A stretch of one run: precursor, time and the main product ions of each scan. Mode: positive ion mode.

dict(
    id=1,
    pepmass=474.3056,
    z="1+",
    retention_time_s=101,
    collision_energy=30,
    peaks=[(59.060, 96), (60.081, 58), (78.079, 34), (88.112, 100), (115.075, 53), (119.085, 58), (143.817, 33), (220.767, 30), (462.106, 36)]
)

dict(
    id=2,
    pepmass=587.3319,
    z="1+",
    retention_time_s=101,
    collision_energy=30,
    peaks=[(78.056, 3), (102.852, 3), (128.070, 100), (175.784, 3), (213.139, 3), (249.255, 3), (253.940, 3), (318.282, 3), (333.657, 3), (337.286, 3)]
)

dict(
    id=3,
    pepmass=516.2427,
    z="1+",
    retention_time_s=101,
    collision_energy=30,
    peaks=[(88.112, 11), (92.971, 9), (102.128, 11), (109.065, 7), (516.243, 100)]
)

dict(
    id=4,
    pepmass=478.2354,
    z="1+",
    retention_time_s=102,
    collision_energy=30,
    peaks=[(56.049, 3), (119.085, 100), (120.058, 9), (135.080, 6), (287.095, 3), (433.179, 6)]
)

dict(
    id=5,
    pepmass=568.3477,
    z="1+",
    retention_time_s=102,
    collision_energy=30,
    peaks=[(93.292, 7), (102.128, 100), (182.760, 6), (204.629, 9), (221.370, 8)]
)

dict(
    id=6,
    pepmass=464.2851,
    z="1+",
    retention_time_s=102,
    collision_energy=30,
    peaks=[(106.848, 69), (119.086, 100), (187.879, 81), (369.284, 77)]
)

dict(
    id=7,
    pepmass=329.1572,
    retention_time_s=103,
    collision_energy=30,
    peaks=[(121.234, 56), (324.167, 55), (329.157, 100)]
)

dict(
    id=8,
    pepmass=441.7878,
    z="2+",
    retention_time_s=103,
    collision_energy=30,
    peaks=[(119.085, 27), (123.116, 38), (202.107, 17), (216.123, 65), (284.683, 45), (334.727, 78), (335.231, 29), (391.744, 31), (441.788, 100), (585.376, 29)]
)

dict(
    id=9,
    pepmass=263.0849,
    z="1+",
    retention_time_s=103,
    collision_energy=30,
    peaks=[(53.060, 8), (62.039, 6), (104.993, 23), (120.852, 7), (132.138, 7), (146.850, 8), (178.056, 45), (222.046, 32), (263.085, 100)]
)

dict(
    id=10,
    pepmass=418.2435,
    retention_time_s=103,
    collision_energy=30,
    peaks=[(88.112, 100), (97.064, 51), (289.751, 46), (331.383, 42)]
)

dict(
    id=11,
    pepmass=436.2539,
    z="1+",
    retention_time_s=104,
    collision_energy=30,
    peaks=[(57.033, 23), (69.103, 25), (119.086, 100), (120.089, 56)]
)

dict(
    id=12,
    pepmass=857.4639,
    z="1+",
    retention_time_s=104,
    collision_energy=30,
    peaks=[(123.117, 32), (159.065, 22), (184.073, 33), (216.123, 100), (285.181, 19), (298.201, 27), (360.165, 61), (442.241, 23), (499.302, 16), (857.456, 44)]
)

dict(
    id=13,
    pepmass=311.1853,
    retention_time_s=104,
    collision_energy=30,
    peaks=[(51.026, 78), (102.917, 79), (123.082, 100), (135.117, 86), (137.132, 99)]
)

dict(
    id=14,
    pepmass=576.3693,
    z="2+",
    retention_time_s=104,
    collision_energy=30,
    peaks=[(202.107, 68), (213.718, 20), (375.771, 21), (376.265, 20), (461.950, 24), (476.320, 45), (576.371, 100), (818.801, 18), (1021.035, 19)]
)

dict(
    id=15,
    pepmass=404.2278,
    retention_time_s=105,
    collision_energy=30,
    peaks=[(88.112, 100), (99.044, 72), (110.017, 52), (304.333, 50)]
)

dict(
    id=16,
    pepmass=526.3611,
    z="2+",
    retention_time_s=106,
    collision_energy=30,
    peaks=[(184.169, 14), (284.684, 8), (325.722, 9), (334.727, 19), (375.767, 31), (376.268, 16), (476.317, 30), (476.819, 15), (526.361, 100), (585.375, 8)]
)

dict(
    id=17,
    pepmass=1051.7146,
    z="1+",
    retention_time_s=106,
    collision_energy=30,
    peaks=[(166.159, 8), (184.169, 54), (285.181, 8), (302.196, 7), (385.271, 15), (467.349, 17), (668.448, 14), (750.527, 11), (951.618, 11), (1051.714, 100)]
)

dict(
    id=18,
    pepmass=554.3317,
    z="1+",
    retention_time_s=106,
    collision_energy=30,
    peaks=[(70.923, 37), (88.112, 100), (123.101, 28), (305.193, 36)]
)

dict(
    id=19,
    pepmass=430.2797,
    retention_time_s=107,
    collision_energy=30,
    peaks=[(57.945, 39), (88.112, 100), (115.839, 39), (133.065, 62), (373.006, 45)]
)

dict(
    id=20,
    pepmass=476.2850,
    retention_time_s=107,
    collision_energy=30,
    peaks=[(69.989, 43), (85.064, 43), (88.112, 77), (99.044, 46), (119.085, 100), (205.158, 45), (245.064, 39), (273.004, 48), (320.091, 45), (335.258, 47)]
)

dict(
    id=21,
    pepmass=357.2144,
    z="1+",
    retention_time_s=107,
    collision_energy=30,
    peaks=[(69.090, 21), (73.925, 21), (123.117, 41), (159.066, 28), (202.108, 34), (216.123, 100), (250.156, 73)]
)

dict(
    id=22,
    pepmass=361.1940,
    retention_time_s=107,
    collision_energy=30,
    peaks=[(97.064, 10), (136.147, 10), (164.041, 15), (165.047, 28), (205.079, 38), (229.172, 8), (263.918, 10), (265.179, 11), (312.916, 10), (361.195, 100)]
)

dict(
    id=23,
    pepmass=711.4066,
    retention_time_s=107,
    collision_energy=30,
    peaks=[(93.869, 13), (112.938, 13), (172.920, 14), (184.073, 69), (202.109, 25), (346.149, 69), (594.981, 13), (629.329, 79), (698.473, 13), (711.406, 100)]
)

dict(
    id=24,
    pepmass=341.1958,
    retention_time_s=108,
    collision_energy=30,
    peaks=[(64.908, 100), (85.911, 85)]
)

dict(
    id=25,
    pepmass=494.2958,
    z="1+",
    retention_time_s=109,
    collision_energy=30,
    peaks=[(59.060, 100), (78.905, 57), (99.044, 77), (123.117, 66), (140.074, 76), (231.209, 64), (309.292, 59), (361.307, 62), (371.269, 64)]
)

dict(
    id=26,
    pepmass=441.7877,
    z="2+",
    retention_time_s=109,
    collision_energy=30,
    peaks=[(123.116, 37), (184.133, 18), (202.107, 21), (216.123, 67), (284.683, 52), (334.728, 98), (335.229, 35), (391.743, 34), (441.788, 100), (585.375, 33)]
)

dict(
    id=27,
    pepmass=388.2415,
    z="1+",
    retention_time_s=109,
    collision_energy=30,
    peaks=[(52.229, 9), (55.401, 8), (55.436, 9), (57.365, 9), (75.847, 8), (88.112, 30), (130.271, 8), (166.229, 9), (184.169, 100), (275.058, 8)]
)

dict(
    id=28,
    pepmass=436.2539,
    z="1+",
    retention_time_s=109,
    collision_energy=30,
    peaks=[(50.628, 19), (50.820, 20), (102.767, 18), (119.085, 100), (120.089, 60)]
)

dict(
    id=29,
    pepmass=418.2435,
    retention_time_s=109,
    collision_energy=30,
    peaks=[(88.112, 100), (93.947, 37), (97.065, 51), (99.044, 59), (111.080, 65), (113.060, 51), (322.061, 42)]
)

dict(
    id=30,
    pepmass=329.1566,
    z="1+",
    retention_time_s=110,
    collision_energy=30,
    peaks=[(111.116, 89), (177.100, 92), (197.078, 100)]
)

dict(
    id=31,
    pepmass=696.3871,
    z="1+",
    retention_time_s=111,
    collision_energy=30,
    peaks=[(86.097, 4), (184.052, 3), (184.073, 100), (624.020, 2), (696.381, 2)]
)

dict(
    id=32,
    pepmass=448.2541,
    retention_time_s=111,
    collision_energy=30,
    peaks=[(88.112, 100), (91.920, 46), (97.065, 42), (99.044, 68)]
)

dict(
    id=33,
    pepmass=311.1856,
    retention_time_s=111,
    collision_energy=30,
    peaks=[(57.009, 81), (123.080, 95), (137.133, 82), (229.957, 86), (236.228, 100)]
)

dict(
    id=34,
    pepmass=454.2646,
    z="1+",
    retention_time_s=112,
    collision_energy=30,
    peaks=[(86.922, 74), (88.113, 100), (377.837, 75), (377.916, 69)]
)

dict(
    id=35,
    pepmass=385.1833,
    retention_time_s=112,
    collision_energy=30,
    peaks=[(50.935, 41), (88.112, 50), (97.065, 100), (109.064, 66), (153.074, 42)]
)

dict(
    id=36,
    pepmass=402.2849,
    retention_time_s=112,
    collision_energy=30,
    peaks=[(88.112, 100), (123.080, 74), (200.002, 48), (272.721, 50), (402.290, 80)]
)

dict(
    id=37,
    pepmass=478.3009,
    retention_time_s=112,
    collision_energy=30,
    peaks=[(81.069, 11), (119.085, 100), (121.037, 11), (217.165, 10)]
)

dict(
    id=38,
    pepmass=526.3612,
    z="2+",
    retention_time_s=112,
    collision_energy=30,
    peaks=[(133.086, 13), (184.170, 14), (202.108, 9), (327.202, 12), (334.730, 25), (375.769, 31), (376.268, 16), (476.316, 21), (476.821, 20), (526.362, 100)]
)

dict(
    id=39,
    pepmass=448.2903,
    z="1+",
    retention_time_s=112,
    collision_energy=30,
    peaks=[(63.895, 28), (85.945, 28), (88.112, 100), (97.065, 34), (99.044, 46)]
)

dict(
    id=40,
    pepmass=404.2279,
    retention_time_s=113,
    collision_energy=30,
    peaks=[(88.112, 100), (101.060, 41), (115.075, 48), (131.108, 39), (355.777, 47)]
)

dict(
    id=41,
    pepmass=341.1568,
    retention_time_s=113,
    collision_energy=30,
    peaks=[(55.525, 70), (65.727, 73), (127.112, 100), (164.774, 79)]
)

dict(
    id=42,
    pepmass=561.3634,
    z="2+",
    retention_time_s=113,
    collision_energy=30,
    peaks=[(123.117, 29), (202.108, 30), (216.122, 57), (298.201, 29), (312.715, 56), (341.244, 30), (454.302, 25), (495.342, 23), (561.364, 100), (824.526, 38)]
)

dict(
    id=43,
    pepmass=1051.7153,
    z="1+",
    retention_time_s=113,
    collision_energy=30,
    peaks=[(184.170, 47), (385.269, 16), (467.349, 11), (568.352, 12), (697.814, 13), (722.691, 10), (750.520, 16), (951.625, 17), (1051.717, 100)]
)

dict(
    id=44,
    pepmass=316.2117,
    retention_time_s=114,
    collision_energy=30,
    peaks=[(102.092, 84), (111.044, 68), (216.124, 37), (316.213, 100)]
)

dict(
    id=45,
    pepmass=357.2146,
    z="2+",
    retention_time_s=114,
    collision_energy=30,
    peaks=[(123.117, 31), (143.094, 14), (159.065, 26), (202.107, 14), (216.123, 100), (250.156, 24), (250.657, 15), (357.213, 26), (416.226, 24), (417.236, 17)]
)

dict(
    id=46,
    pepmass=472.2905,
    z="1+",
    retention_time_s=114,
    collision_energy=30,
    peaks=[(59.060, 89), (77.888, 75), (87.927, 77), (88.112, 100), (227.042, 81), (257.730, 82), (442.145, 75), (453.675, 76)]
)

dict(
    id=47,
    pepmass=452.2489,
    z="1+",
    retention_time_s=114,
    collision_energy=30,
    peaks=[(59.538, 77), (64.570, 78), (88.112, 100), (147.406, 86), (368.585, 83), (409.845, 72)]
)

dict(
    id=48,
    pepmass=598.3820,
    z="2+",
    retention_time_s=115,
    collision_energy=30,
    peaks=[(161.368, 27), (220.263, 26), (334.728, 37), (560.606, 28), (598.387, 100), (737.059, 29), (854.773, 29), (1012.594, 33)]
)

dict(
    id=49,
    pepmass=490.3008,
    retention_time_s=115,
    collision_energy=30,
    peaks=[(73.909, 36), (88.112, 100), (119.087, 38), (123.081, 44), (196.768, 40)]
)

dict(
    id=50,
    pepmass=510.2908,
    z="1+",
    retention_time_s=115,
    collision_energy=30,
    peaks=[(54.575, 87), (59.061, 100), (144.558, 76), (212.813, 85), (218.710, 85), (294.598, 87), (372.734, 80)]
)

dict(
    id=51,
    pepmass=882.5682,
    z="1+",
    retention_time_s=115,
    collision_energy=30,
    peaks=[(184.073, 100), (184.170, 21), (198.059, 7), (216.124, 15), (298.199, 14), (499.298, 12), (581.380, 7), (668.444, 7), (882.565, 50)]
)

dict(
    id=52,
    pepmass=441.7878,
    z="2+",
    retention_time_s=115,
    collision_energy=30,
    peaks=[(109.101, 34), (119.086, 40), (123.117, 40), (133.796, 33), (183.930, 36), (284.684, 47), (327.361, 33), (334.726, 75), (430.414, 41), (441.788, 100)]
)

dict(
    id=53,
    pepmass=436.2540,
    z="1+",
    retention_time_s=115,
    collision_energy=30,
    peaks=[(66.507, 78), (99.045, 97), (101.382, 87), (183.999, 100)]
)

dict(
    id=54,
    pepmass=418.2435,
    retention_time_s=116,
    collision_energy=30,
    peaks=[(74.096, 89), (88.112, 97), (97.065, 94), (99.045, 94), (113.060, 100), (223.052, 78)]
)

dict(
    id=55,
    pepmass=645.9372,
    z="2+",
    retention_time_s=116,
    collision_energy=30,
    peaks=[(140.143, 11), (184.074, 23), (202.108, 11), (284.187, 10), (341.245, 19), (476.321, 17), (495.342, 10), (595.890, 15), (645.936, 100), (868.552, 17)]
)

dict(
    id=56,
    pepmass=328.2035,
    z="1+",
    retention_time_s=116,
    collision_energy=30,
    peaks=[(115.157, 9), (174.031, 29), (197.078, 9), (230.093, 100), (286.155, 14)]
)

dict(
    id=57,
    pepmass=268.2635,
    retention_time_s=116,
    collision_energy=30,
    peaks=[(98.984, 100), (151.148, 9), (155.047, 9), (222.912, 9), (268.265, 53)]
)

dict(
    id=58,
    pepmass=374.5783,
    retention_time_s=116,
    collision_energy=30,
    peaks=[(88.112, 49), (109.064, 39), (123.080, 44), (169.087, 50), (255.232, 100)]
)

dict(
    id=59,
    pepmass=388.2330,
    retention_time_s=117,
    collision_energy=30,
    peaks=[(68.469, 26), (88.112, 100), (91.501, 30), (110.932, 26), (153.430, 26), (159.373, 26), (164.050, 25)]
)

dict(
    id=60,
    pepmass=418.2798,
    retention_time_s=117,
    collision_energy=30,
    peaks=[(88.112, 75), (113.060, 91), (123.081, 100), (123.093, 79), (139.110, 83), (168.920, 83), (262.819, 89)]
)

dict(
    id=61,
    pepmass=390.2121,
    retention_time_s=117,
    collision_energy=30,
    peaks=[(74.289, 48), (88.112, 100), (169.087, 57)]
)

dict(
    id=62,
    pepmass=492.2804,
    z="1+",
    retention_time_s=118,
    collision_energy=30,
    peaks=[(88.112, 100), (95.011, 66), (97.065, 58), (363.173, 87), (419.237, 73), (441.198, 60)]
)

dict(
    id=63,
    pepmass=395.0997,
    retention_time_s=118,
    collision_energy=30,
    peaks=[(105.033, 100), (105.070, 34), (149.024, 77), (238.986, 38), (256.995, 98), (365.131, 42)]
)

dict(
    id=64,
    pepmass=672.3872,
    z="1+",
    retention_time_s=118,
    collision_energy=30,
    peaks=[(86.096, 4), (132.913, 4), (184.073, 100), (509.971, 5), (672.396, 5)]
)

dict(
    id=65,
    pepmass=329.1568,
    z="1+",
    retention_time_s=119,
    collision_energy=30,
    peaks=[(52.514, 80), (58.098, 72), (63.080, 83), (68.303, 79), (78.324, 77), (111.699, 68), (216.124, 75), (230.094, 100), (315.509, 72)]
)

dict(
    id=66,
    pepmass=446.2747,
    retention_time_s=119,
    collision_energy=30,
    peaks=[(88.112, 100), (97.064, 48), (308.107, 39)]
)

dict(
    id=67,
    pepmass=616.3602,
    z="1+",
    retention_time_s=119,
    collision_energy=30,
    peaks=[(127.132, 4), (133.086, 5), (184.073, 100), (211.087, 3), (400.715, 4)]
)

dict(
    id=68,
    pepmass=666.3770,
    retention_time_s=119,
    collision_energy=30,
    peaks=[(86.096, 2), (104.107, 2), (137.114, 2), (139.079, 2), (154.159, 2), (184.052, 3), (184.073, 100), (233.858, 2), (666.383, 3)]
)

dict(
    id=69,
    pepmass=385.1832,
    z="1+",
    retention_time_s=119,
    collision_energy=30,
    peaks=[(97.065, 100), (102.128, 47), (109.064, 51), (109.101, 45), (123.041, 62), (151.165, 46)]
)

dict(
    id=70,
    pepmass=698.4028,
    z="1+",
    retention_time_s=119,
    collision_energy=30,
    peaks=[(86.097, 3), (184.073, 100), (185.077, 4), (279.019, 3), (456.055, 4)]
)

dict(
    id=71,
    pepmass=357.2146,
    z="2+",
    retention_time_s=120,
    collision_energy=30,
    peaks=[(90.193, 23), (110.805, 26), (123.117, 51), (143.094, 44), (216.124, 93), (238.809, 25), (250.154, 100), (250.659, 30), (357.210, 40), (366.961, 27)]
)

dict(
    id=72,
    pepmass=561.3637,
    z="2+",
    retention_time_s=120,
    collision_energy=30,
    peaks=[(123.117, 32), (140.143, 23), (202.108, 26), (216.123, 48), (284.185, 22), (298.202, 27), (312.715, 56), (341.245, 32), (561.365, 100), (824.521, 23)]
)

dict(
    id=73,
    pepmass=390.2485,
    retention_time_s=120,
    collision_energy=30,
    peaks=[(88.112, 100), (91.026, 88), (173.990, 75), (345.152, 90)]
)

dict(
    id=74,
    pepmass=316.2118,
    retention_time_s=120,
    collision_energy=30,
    peaks=[(58.032, 34), (102.091, 86), (111.044, 32), (216.123, 43), (316.214, 100)]
)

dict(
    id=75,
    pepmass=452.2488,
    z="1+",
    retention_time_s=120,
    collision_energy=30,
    peaks=[(88.112, 81), (89.060, 100), (97.065, 60), (180.906, 52), (445.952, 44)]
)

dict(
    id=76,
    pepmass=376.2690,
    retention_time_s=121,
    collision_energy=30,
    peaks=[(97.065, 81), (99.044, 65), (102.092, 40), (113.060, 55), (279.054, 100), (334.728, 45), (335.230, 35)]
)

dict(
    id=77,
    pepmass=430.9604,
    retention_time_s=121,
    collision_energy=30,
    peaks=[(88.112, 100), (123.117, 81), (202.109, 86), (258.171, 46), (293.692, 55), (312.714, 56), (368.434, 45)]
)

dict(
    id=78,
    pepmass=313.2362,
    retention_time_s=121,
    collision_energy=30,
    peaks=[(91.054, 44), (111.044, 8), (123.081, 9), (149.024, 22), (313.234, 100)]
)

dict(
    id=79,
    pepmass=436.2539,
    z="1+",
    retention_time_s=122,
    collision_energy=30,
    peaks=[(64.860, 95), (218.418, 97), (280.689, 100)]
)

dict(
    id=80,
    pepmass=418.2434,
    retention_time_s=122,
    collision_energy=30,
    peaks=[(51.948, 81), (88.111, 88), (97.065, 100), (138.995, 68)]
)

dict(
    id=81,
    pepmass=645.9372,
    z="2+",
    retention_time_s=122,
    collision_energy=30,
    peaks=[(140.144, 14), (184.073, 26), (184.170, 14), (202.108, 18), (341.243, 18), (375.768, 14), (476.820, 15), (495.342, 15), (645.939, 100), (868.549, 16)]
)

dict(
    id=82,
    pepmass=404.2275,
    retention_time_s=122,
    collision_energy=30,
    peaks=[(52.131, 81), (56.424, 100), (62.690, 81), (85.730, 82), (88.112, 98), (305.619, 98)]
)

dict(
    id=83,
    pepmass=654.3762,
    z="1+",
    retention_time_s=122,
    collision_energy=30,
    peaks=[(71.207, 4), (87.567, 4), (88.605, 3), (98.192, 3), (117.460, 3), (184.073, 100)]
)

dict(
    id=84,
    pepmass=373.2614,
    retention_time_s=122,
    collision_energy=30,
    peaks=[(124.151, 26), (156.085, 28), (230.094, 100), (286.157, 65)]
)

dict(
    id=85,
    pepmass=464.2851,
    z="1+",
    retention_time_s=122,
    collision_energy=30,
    peaks=[(57.033, 33), (99.044, 46), (228.891, 33), (323.257, 100)]
)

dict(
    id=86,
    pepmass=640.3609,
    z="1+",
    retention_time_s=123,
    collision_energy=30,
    peaks=[(86.096, 2), (184.073, 100), (529.000, 1), (640.359, 3)]
)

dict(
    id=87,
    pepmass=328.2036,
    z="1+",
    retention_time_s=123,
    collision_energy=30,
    peaks=[(60.985, 11), (62.023, 10), (174.032, 32), (201.967, 12), (230.093, 100), (312.266, 10)]
)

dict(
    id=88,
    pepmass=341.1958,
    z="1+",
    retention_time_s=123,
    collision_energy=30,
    peaks=[(109.101, 88), (126.838, 100), (150.842, 94)]
)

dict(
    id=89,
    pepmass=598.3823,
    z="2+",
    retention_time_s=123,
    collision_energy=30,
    peaks=[(226.543, 43), (227.240, 39), (246.135, 48), (328.089, 45), (476.320, 60), (598.384, 100), (711.395, 43)]
)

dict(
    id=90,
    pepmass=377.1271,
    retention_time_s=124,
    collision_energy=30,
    peaks=[(52.023, 18), (59.060, 35), (235.064, 33), (240.039, 19), (253.078, 33), (261.045, 43), (279.053, 100), (297.066, 74), (334.092, 20), (335.234, 32)]
)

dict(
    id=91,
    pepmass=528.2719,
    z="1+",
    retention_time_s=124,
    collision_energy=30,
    peaks=[(89.059, 100), (103.039, 84), (133.087, 53), (225.878, 41), (296.235, 46), (493.685, 48), (518.252, 47)]
)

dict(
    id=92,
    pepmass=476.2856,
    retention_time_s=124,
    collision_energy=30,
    peaks=[(73.891, 38), (88.112, 51), (99.044, 40), (312.365, 46), (335.259, 100), (364.176, 46)]
)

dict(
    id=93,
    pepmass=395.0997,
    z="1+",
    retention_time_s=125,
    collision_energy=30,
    peaks=[(56.972, 14), (105.034, 83), (114.871, 17), (149.023, 44), (238.985, 40), (256.995, 81), (264.964, 27), (282.974, 100), (339.037, 21), (395.099, 26)]
)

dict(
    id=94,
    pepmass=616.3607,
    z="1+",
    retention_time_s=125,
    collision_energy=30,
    peaks=[(86.096, 3), (89.060, 5), (102.100, 3), (184.073, 100), (616.367, 4)]
)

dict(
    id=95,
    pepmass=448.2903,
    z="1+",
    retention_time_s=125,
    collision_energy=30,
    peaks=[(85.029, 100), (99.044, 72), (150.833, 80), (378.701, 73)]
)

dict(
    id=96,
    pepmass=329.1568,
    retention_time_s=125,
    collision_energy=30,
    peaks=[(65.545, 78), (66.227, 82), (77.843, 65), (85.302, 68), (106.558, 68), (145.590, 71), (150.552, 77), (168.997, 70), (268.266, 100)]
)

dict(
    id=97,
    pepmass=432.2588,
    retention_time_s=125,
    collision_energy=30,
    peaks=[(119.085, 100), (123.080, 22), (135.081, 41), (283.325, 25)]
)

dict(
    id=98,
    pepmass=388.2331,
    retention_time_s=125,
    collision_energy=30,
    peaks=[(68.152, 84), (85.461, 80), (105.749, 100), (360.087, 82)]
)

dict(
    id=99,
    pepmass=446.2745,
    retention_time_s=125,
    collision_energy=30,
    peaks=[(51.681, 53), (53.506, 46), (56.098, 53), (65.327, 56), (88.112, 100), (279.252, 60), (350.453, 57), (435.779, 67)]
)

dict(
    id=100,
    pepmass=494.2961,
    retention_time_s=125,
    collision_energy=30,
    peaks=[(99.044, 6), (104.107, 15), (184.073, 100), (244.953, 5), (320.294, 6)]
)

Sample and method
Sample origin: Caenorhabditis elegans
Acquired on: Thermo Orbitrap ID-X Tribrid
Method: positive mode lipidomics, C18
Genotype: osm-8(dr170) mutant
Material: whole worms (day 1 adults)
Time: day 1 adult
Medium: NGM plates with OP50, 51 mM NaCl
This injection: sample source: C.Elegans tissue
Dataset: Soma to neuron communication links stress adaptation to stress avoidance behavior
